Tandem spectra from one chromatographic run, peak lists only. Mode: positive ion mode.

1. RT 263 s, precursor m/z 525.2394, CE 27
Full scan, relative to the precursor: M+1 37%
Strong (above 50% of base peak) | 525.2427
Medium (10-50%) | 184.0721
Weak (below 10%) | 80.9168 / 104.1065 / 105.1095 / 145.9011 / 167.9783 / 185.0759 / 186.0765 / 187.0793 / 229.0258 / 229.2773 / 273.8060 / 280.3157 / 339.2861 / 340.2902 / 407.0838 / 407.1777 / 444.0057 / 464.2190 / 507.3526 / 520.4153

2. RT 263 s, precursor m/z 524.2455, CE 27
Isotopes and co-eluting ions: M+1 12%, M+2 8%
Strong (above 50% of base peak) | 524.2441
Medium (10-50%) | 184.0721 / 185.0756
Weak (below 10%) | 104.1064 / 105.1097 / 167.9785 / 186.0764 / 339.2870 / 463.2163 / 506.3477

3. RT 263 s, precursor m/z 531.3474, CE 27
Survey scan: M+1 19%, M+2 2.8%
Strong (above 50% of base peak) | 133.1004
Medium (10-50%) | 134.1037 / 149.0951 / 171.1004 / 172.1038 / 189.1108
Weak (below 10%) | 85.0643 / 111.0799 / 127.0746 / 147.0795 / 150.0984 / 153.0900 / 154.0933 / 190.1142 / 486.2901

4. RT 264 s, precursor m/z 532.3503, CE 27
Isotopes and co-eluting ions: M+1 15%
Strong (above 50% of base peak) | 133.1003 / 134.1037
Medium (10-50%) | 135.1070 / 149.0951 / 150.0985 / 171.1004 / 172.1037 / 189.1108 / 190.1142
Weak (below 10%) | 85.0644 / 111.0798 / 127.0746 / 147.0796 / 153.0900 / 154.0933 / 173.1051 / 191.1156 / 473.2605 / 487.2923

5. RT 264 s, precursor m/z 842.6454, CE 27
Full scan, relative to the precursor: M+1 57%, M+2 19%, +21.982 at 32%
Strong (above 50% of base peak) | 358.3652

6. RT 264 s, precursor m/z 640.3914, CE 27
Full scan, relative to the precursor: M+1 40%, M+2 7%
Strong (above 50% of base peak) | 156.1120
Medium (10-50%) | 111.0910

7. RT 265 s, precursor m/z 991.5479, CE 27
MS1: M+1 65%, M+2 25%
Strong (above 50% of base peak) | 507.2681

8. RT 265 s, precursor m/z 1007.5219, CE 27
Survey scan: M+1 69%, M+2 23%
Strong (above 50% of base peak) | 523.2418
Medium (10-50%) | 184.0720
Weak (below 10%) | 104.1064

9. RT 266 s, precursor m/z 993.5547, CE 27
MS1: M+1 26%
Strong (above 50% of base peak) | 507.2679 / 508.2713 / 509.2744

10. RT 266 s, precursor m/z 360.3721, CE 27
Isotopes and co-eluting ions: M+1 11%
Strong (above 50% of base peak) | 360.3716
Weak (below 10%) | 88.0752 / 106.0856 / 342.3615

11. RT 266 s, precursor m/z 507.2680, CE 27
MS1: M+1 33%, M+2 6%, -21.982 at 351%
Strong (above 50% of base peak) | 507.2683
Weak (below 10%) | 359.1805

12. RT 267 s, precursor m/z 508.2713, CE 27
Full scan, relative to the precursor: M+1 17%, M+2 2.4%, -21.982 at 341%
Strong (above 50% of base peak) | 508.2719
Weak (below 10%) | 360.1834

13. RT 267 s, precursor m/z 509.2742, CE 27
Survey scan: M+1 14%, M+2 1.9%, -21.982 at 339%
Strong (above 50% of base peak) | 509.2745
Weak (below 10%) | 509.1848 / 509.3637

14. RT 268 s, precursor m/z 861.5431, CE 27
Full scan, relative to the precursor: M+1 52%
Strong (above 50% of base peak) | 507.2680

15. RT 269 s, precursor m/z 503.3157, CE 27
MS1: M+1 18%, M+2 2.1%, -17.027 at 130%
Strong (above 50% of base peak) | 133.1006
Medium (10-50%) | 134.1037 / 149.0954 / 150.0986 / 153.0902 / 171.1007 / 172.1040 / 189.1111
Weak (below 10%) | 85.0645 / 111.0800 / 127.0748 / 147.0797 / 154.0935 / 190.1145

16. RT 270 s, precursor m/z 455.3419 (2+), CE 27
Strong (above 50% of base peak) | 89.0592 / 133.0851 / 177.1109
Medium (10-50%) | 80.0540 / 102.0670 / 124.0799 / 155.0980 / 199.1239 / 221.1369 / 340.2070
Weak (below 10%) | 87.0435 / 131.0697 / 146.0928 / 164.1034 / 168.1059 / 173.4976 / 283.1725 / 415.2507 / 459.2766 / 503.3017 / 547.3295

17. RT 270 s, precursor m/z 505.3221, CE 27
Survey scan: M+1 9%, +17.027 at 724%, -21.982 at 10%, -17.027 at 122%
Strong (above 50% of base peak) | 133.1004 / 134.1037
Medium (10-50%) | 135.1069 / 149.0951 / 150.0985 / 171.1004 / 172.1038 / 190.1142 / 376.1724 / 432.2351
Weak (below 10%) | 85.0642 / 111.0798 / 112.0832 / 151.1017 / 153.0899 / 154.0932 / 173.1056 / 189.1108 / 191.1156 / 341.1693 / 375.1691 / 488.2963

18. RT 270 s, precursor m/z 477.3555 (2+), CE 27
Strong (above 50% of base peak) | 89.0592 / 133.0851 / 177.1109
Medium (10-50%) | 80.0540 / 102.0670 / 124.0798 / 155.0979 / 199.1238 / 221.1365
Weak (below 10%) | 87.0434 / 131.0694 / 146.0928 / 148.8446 / 173.4994 / 175.0952 / 243.1500 / 283.1735 / 362.2195 / 459.2776 / 503.3036 / 547.3297 / 591.3540

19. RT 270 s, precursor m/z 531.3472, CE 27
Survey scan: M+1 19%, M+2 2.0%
Strong (above 50% of base peak) | 133.1004
Medium (10-50%) | 134.1037 / 149.0952 / 171.1005 / 189.1109
Weak (below 10%) | 85.0644 / 111.0799 / 127.0747 / 147.0796 / 150.0985 / 153.0901 / 154.0934 / 172.1038 / 190.1143 / 486.2902

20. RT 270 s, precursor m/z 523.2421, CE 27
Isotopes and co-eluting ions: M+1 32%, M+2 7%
Strong (above 50% of base peak) | 523.2420
Medium (10-50%) | 104.1064 / 184.0721 / 185.0756
Weak (below 10%) | 105.1097 / 505.3445

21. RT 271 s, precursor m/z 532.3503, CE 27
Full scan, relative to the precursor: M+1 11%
Strong (above 50% of base peak) | 133.1004 / 134.1037
Medium (10-50%) | 135.1070 / 149.0951 / 150.0984 / 171.1004 / 172.1038 / 189.1109 / 190.1142
Weak (below 10%) | 85.0643 / 91.0537 / 111.0800 / 127.0746 / 153.0900 / 154.0934 / 173.1052 / 191.1158 / 487.2938

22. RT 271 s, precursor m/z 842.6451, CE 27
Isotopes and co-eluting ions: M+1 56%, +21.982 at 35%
Strong (above 50% of base peak) | 358.3653

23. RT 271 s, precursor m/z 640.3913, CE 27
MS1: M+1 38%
Strong (above 50% of base peak) | 156.1121
Medium (10-50%) | 111.0911

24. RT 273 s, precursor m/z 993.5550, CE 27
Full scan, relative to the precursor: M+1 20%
Strong (above 50% of base peak) | 507.2682 / 508.2715 / 509.2744

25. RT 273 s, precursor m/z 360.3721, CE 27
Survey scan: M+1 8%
Strong (above 50% of base peak) | 360.3717
Weak (below 10%) | 88.0750 / 106.0856 / 342.3617

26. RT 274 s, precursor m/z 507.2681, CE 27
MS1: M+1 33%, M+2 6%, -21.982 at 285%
Strong (above 50% of base peak) | 507.2686
Weak (below 10%) | 359.1808

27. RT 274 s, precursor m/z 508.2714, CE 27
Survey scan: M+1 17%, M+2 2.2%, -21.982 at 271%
Strong (above 50% of base peak) | 508.2720
Weak (below 10%) | 360.1840

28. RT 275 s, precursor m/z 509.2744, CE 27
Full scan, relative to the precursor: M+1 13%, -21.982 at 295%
Strong (above 50% of base peak) | 509.2747
Weak (below 10%) | 361.1871

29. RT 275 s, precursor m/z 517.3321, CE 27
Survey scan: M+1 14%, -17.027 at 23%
Strong (above 50% of base peak) | 133.1004
Medium (10-50%) | 134.1037 / 149.0951 / 171.1004 / 189.1109
Weak (below 10%) | 85.0643 / 111.0799 / 116.0701 / 125.0954 / 127.0745 / 147.0795 / 147.1160 / 150.0985 / 153.0900 / 154.0935 / 172.1038 / 185.1161 / 190.1142 / 203.1264

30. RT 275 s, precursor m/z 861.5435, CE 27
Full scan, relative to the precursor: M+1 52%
Strong (above 50% of base peak) | 507.2681

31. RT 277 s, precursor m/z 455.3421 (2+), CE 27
Strong (above 50% of base peak) | 89.0592 / 133.0851
Medium (10-50%) | 80.0540 / 102.0669 / 124.0798 / 155.0979 / 177.1109 / 199.1238 / 221.1367 / 340.2068
Weak (below 10%) | 87.0436 / 146.0928 / 164.1031 / 168.1057 / 173.4954 / 173.5051 / 243.1497 / 337.2720 / 415.2517 / 459.2772 / 503.3051 / 547.3300

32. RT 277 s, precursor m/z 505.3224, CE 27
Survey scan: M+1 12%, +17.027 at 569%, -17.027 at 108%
Strong (above 50% of base peak) | 133.1004 / 134.1037
Medium (10-50%) | 135.1070 / 149.0952 / 150.0985 / 171.1004 / 172.1038 / 190.1142 / 191.1155 / 375.1699 / 376.1729 / 432.2354 / 488.2970
Weak (below 10%) | 85.0644 / 111.0799 / 127.0745 / 151.1013 / 153.0900 / 154.0933 / 173.1052 / 189.1109 / 341.1695

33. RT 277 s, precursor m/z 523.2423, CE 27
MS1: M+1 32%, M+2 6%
Strong (above 50% of base peak) | 184.0720 / 523.2419
Medium (10-50%) | 104.1064 / 185.0756
Weak (below 10%) | 105.1097 / 505.3443

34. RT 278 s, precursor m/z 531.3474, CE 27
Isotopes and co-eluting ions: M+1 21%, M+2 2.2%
Strong (above 50% of base peak) | 133.1004
Medium (10-50%) | 134.1037 / 149.0952 / 171.1005 / 189.1109
Weak (below 10%) | 85.0644 / 111.0799 / 127.0746 / 147.0796 / 150.0985 / 153.0900 / 154.0934 / 172.1038 / 190.1143 / 486.2899

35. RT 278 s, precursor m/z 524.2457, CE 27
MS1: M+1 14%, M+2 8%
Strong (above 50% of base peak) | 184.0721 / 524.2445
Weak (below 10%) | 104.1064 / 185.0756 / 186.0763 / 339.2870 / 463.2167

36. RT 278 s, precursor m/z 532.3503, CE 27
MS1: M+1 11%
Strong (above 50% of base peak) | 133.1003 / 134.1037
Medium (10-50%) | 135.1070 / 149.0951 / 150.0984 / 171.1005 / 172.1039 / 189.1108 / 190.1143
Weak (below 10%) | 85.0643 / 111.0800 / 112.0833 / 127.0745 / 147.0793 / 153.0901 / 154.0932 / 173.1055 / 191.1157 / 375.1693 / 431.2314 / 487.2929

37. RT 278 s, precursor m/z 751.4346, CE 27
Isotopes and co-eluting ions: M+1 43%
Strong (above 50% of base peak) | 751.4343
Weak (below 10%) | 219.1730 / 661.4053

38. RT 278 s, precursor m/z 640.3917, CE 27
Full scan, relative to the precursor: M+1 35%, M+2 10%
Strong (above 50% of base peak) | 156.1121
Medium (10-50%) | 111.0911

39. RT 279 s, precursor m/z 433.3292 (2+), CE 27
Strong (above 50% of base peak) | 89.0592 / 133.0851
Medium (10-50%) | 80.0539 / 102.0670 / 124.0798 / 177.1109 / 199.1240 / 221.1369 / 318.1927 / 459.2765
Weak (below 10%) | 87.0434 / 146.0928 / 155.0978 / 164.1033 / 168.1057 / 173.5038 / 239.1464 / 243.1503 / 283.1730 / 415.2505 / 433.3297 / 503.3010

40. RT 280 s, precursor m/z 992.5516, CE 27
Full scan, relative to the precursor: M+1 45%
Strong (above 50% of base peak) | 507.2680 / 508.2715

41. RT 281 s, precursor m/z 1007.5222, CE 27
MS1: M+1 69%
Strong (above 50% of base peak) | 523.2422
Medium (10-50%) | 184.0723
Weak (below 10%) | 104.1062 / 407.7663 / 407.8067 / 623.8475

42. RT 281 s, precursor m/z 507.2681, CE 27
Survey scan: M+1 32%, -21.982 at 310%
Strong (above 50% of base peak) | 507.2683
Weak (below 10%) | 359.1806

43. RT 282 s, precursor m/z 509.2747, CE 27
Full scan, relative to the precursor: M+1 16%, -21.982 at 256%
Strong (above 50% of base peak) | 509.2747
Weak (below 10%) | 361.1862

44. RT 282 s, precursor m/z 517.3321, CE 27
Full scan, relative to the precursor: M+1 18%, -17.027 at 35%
Strong (above 50% of base peak) | 133.1004
Medium (10-50%) | 134.1037 / 149.0951 / 171.1005 / 189.1108 / 431.2852
Weak (below 10%) | 85.0642 / 111.0798 / 116.0699 / 127.0744 / 147.0795 / 147.1160 / 150.0985 / 153.0902 / 154.0936 / 172.1037 / 185.1160 / 186.1195 / 190.1143 / 203.1260

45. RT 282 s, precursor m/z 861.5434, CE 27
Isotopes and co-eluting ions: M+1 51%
Strong (above 50% of base peak) | 507.2681
Weak (below 10%) | 377.2636

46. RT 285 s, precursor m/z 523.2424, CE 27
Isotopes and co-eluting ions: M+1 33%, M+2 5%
Strong (above 50% of base peak) | 184.0720 / 523.2418
Medium (10-50%) | 104.1064 / 185.0755
Weak (below 10%) | 86.0959 / 105.1097 / 505.3439

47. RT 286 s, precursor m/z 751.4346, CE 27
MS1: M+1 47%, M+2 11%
Strong (above 50% of base peak) | 751.4344
Weak (below 10%) | 90.0834 / 107.0356 / 120.0569 / 159.1322 / 163.8165 / 207.0541 / 213.2368 / 246.2317 / 302.2558 / 487.2783 / 488.2804 / 515.8448 / 546.3489 / 547.3534 / 641.5298

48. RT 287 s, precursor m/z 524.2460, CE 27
Strong (above 50% of base peak) | 184.0722

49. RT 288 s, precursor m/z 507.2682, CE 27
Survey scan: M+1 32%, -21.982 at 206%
Strong (above 50% of base peak) | 507.2683
Weak (below 10%) | 359.1804

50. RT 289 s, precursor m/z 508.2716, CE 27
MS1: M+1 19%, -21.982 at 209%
Strong (above 50% of base peak) | 508.2714
Weak (below 10%) | 360.1836

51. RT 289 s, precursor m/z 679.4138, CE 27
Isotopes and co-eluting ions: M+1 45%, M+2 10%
Strong (above 50% of base peak) | 679.4133
Weak (below 10%) | 679.2766 / 679.3038 / 679.5225 / 679.5505

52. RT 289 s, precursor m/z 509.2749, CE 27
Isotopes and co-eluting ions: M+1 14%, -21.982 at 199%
Strong (above 50% of base peak) | 509.2747
Weak (below 10%) | 116.0700 / 173.4995

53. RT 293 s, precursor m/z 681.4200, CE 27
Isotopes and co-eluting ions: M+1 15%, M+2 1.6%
Strong (above 50% of base peak) | 681.4198
Weak (below 10%) | 496.2648 / 552.3285 / 608.3919

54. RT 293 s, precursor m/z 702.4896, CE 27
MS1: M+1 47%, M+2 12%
Strong (above 50% of base peak) | 89.0592 / 133.0851
Medium (10-50%) | 177.1109 / 184.0720 / 267.1203 / 323.1827 / 415.1719 / 433.1830 / 471.2350 / 527.2959 / 661.2892
Weak (below 10%) | 87.0435 / 105.0313 / 131.0693 / 175.0956 / 229.0197 / 324.3286 / 489.2459 / 503.3050 / 550.5643 / 577.3257 / 696.3527

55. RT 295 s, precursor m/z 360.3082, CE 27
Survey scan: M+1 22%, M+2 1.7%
Strong (above 50% of base peak) | 342.3617
Medium (10-50%) | 76.9985 / 86.9325 / 102.0181 / 136.0729 / 241.2542

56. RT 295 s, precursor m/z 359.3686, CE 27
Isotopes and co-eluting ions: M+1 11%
Strong (above 50% of base peak) | 359.3686
Weak (below 10%) | 88.0750 / 106.0857 / 341.3582

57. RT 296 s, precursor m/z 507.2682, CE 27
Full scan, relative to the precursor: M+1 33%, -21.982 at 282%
Strong (above 50% of base peak) | 507.2680
Weak (below 10%) | 359.1800

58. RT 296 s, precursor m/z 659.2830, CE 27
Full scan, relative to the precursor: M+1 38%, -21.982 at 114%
Strong (above 50% of base peak) | 659.2828
Weak (below 10%) | 89.0591 / 133.0851

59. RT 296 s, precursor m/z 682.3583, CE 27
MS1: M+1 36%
Strong (above 50% of base peak) | 581.2386 / 637.3009
Medium (10-50%) | 146.9810 / 487.2762 / 525.1763 / 546.3492
Weak (below 10%) | 86.0957 / 184.0717 / 341.3017

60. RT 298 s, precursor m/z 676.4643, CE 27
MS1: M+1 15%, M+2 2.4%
Strong (above 50% of base peak) | 267.1208 / 268.1241 / 323.1829 / 324.1863 / 325.1890 / 416.1755 / 417.1782 / 473.2406 / 529.3030
Medium (10-50%) | 184.0720 / 269.1263 / 415.1724 / 433.1831 / 434.1860 / 435.1887 / 471.2342 / 472.2377 / 491.2510 / 528.3002
Weak (below 10%) | 490.2483 / 527.2960 / 585.3658

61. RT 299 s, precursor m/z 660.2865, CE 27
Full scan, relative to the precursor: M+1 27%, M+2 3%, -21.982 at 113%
Strong (above 50% of base peak) | 660.2861
Weak (below 10%) | 133.0846 / 133.1001 / 184.0719 / 406.4475

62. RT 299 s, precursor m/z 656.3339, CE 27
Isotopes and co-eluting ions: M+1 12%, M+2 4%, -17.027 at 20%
Strong (above 50% of base peak) | 583.2449 / 639.3074
Medium (10-50%) | 259.1674 / 527.1827 / 582.2421
Weak (below 10%) | 260.1707 / 277.2139 / 526.1796

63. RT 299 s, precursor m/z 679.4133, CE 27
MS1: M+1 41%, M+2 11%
Strong (above 50% of base peak) | 679.4136
Weak (below 10%) | 679.2769 / 679.3038 / 679.5226 / 679.5508

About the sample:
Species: Helicoverpa armigera
MS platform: Thermo Fusion Tribrid Orbitrap
Sample: medium: artificial diet; time: late response (48 h); material: whole larvae; method: positive mode; treatment: artificial diet with rCanPI-7 protease inhibitor; chromatography: Reversed phase; ACQUITY UPLC HSS T3 (100 x 2.1mm,1.8um)
Dataset: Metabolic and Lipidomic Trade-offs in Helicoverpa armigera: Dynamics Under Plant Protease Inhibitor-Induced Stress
